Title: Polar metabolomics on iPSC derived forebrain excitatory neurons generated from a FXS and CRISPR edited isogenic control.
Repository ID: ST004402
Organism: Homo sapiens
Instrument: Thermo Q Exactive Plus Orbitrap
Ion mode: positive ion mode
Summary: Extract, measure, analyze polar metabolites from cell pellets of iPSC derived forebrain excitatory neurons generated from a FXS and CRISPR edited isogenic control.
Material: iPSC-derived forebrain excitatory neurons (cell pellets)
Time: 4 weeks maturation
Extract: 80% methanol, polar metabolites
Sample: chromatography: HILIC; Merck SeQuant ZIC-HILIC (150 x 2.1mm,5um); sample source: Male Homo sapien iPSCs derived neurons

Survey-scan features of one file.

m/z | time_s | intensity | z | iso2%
119.093 | 680 | 1.9e4 | - | -
380.858 | 681 | 6.7e4 | - | -
354.866 | 681 | 6.2e4 | - | -
452.843 | 681 | 3.8e4 | - | -
106.053 | 681 | 2.7e4 | - | -
195.968 | 681 | 2.3e4 | - | -
167.081 | 681 | 2.2e4 | - | -
137.059 | 681 | 2.0e4 | - | -
244.896 | 681 | 1.9e4 | - | -
123.058 | 681 | 1.7e4 | - | -
100.112 | 683 | 3.9e5 | - | -
259.957 | 683 | 4.9e4 | - | -
293.945 | 683 | 3.1e4 | - | -
458.848 | 684 | 5.5e4 | - | -
185.990 | 684 | 3.5e4 | - | -
162.076 | 684 | 2.9e4 | - | -
326.280 | 684 | 2.8e4 | - | -
496.807 | 684 | 2.7e4 | - | -
240.925 | 684 | 2.7e4 | - | -
402.840 | 684 | 2.6e4 | - | -
167.093 | 684 | 2.4e4 | - | -
164.107 | 684 | 2.0e4 | - | -
142.098 | 684 | 2.0e4 | - | -
74.077 | 684 | 1.9e4 | - | -
456.840 | 684 | 1.8e4 | - | -
256.890 | 686 | 2.8e4 | - | -
235.080 | 686 | 2.2e4 | - | -
142.052 | 686 | 2.0e4 | - | -
262.907 | 687 | 2.3e5 | - | -
138.103 | 687 | 2.5e4 | - | -
189.160 | 688 | 1.1e5 | - | -
111.044 | 688 | 3.3e4 | - | -
395.893 | 688 | 3.3e4 | - | -
164.082 | 688 | 2.2e4 | - | -
300.891 | 690 | 7.6e4 | - | -
360.871 | 690 | 2.6e4 | - | -
238.143 | 690 | 2.1e4 | - | -
240.170 | 690 | 2.0e4 | - | -
281.939 | 691 | 5.5e4 | - | -
183.975 | 691 | 5.0e4 | - | -
172.146 | 691 | 2.1e4 | - | -
167.089 | 691 | 2.1e4 | - | -
203.184 | 693 | 3.2e4 | - | -
480.830 | 693 | 3.0e4 | - | -
120.056 | 693 | 2.7e4 | - | -
190.134 | 693 | 2.5e4 | - | -
332.885 | 693 | 2.3e4 | - | -
242.907 | 693 | 2.1e4 | - | -
322.873 | 694 | 4.2e4 | - | -
74.117 | 694 | 1.6e4 | - | -
382.865 | 696 | 6.6e4 | - | -
183.113 | 696 | 2.2e4 | - | -
203.007 | 697 | 2.5e5 | - | -
297.916 | 697 | 9.0e4 | - | -
260.011 | 697 | 2.5e4 | - | -
106.053 | 697 | 2.3e4 | - | -
200.164 | 697 | 2.3e4 | - | -
173.129 | 697 | 2.0e4 | - | -
97.084 | 697 | 2.0e4 | - | -
171.157 | 697 | 1.9e4 | - | -
100.112 | 699 | 3.9e5 | - | -
133.097 | 699 | 1.8e5 | - | -
376.848 | 699 | 4.5e4 | - | -
436.866 | 699 | 3.8e4 | - | -
118.098 | 699 | 3.5e4 | - | -
74.103 | 699 | 3.3e4 | - | -
148.087 | 699 | 2.7e4 | - | -
132.056 | 699 | 2.2e4 | - | -
130.098 | 699 | 2.1e4 | - | -
103.055 | 699 | 2.0e4 | - | -
341.880 | 699 | 1.9e4 | - | -
236.128 | 699 | 1.9e4 | - | -
206.055 | 699 | 1.9e4 | - | -
251.070 | 699 | 1.6e4 | - | -
95.061 | 700 | 4.0e5 | - | -
118.075 | 700 | 3.1e4 | - | -
128.144 | 700 | 2.6e4 | - | -
116.002 | 700 | 2.2e4 | - | -
184.133 | 700 | 2.1e4 | - | -
146.137 | 700 | 1.7e4 | - | -
474.825 | 701 | 3.9e4 | - | -
401.897 | 701 | 2.7e4 | - | -
181.097 | 701 | 2.6e4 | - | -
74.103 | 701 | 2.4e4 | - | -
168.077 | 701 | 1.8e4 | - | -
75.102 | 701 | 1.6e4 | - | -
118.074 | 703 | 2.8e4 | - | -
112.112 | 703 | 2.2e4 | - | -
146.060 | 703 | 2.2e4 | - | -
223.154 | 703 | 2.0e4 | - | -
96.081 | 704 | 2.2e5 | - | -
369.249 | 704 | 4.3e4 | - | -
322.965 | 704 | 3.3e4 | - | -
170.081 | 704 | 2.0e4 | - | -
150.103 | 704 | 2.0e4 | - | -
156.150 | 706 | 2.6e4 | - | -
167.082 | 706 | 2.2e4 | - | -
118.100 | 706 | 1.9e4 | - | -
142.097 | 706 | 1.9e4 | - | -
199.108 | 706 | 1.7e4 | - | -
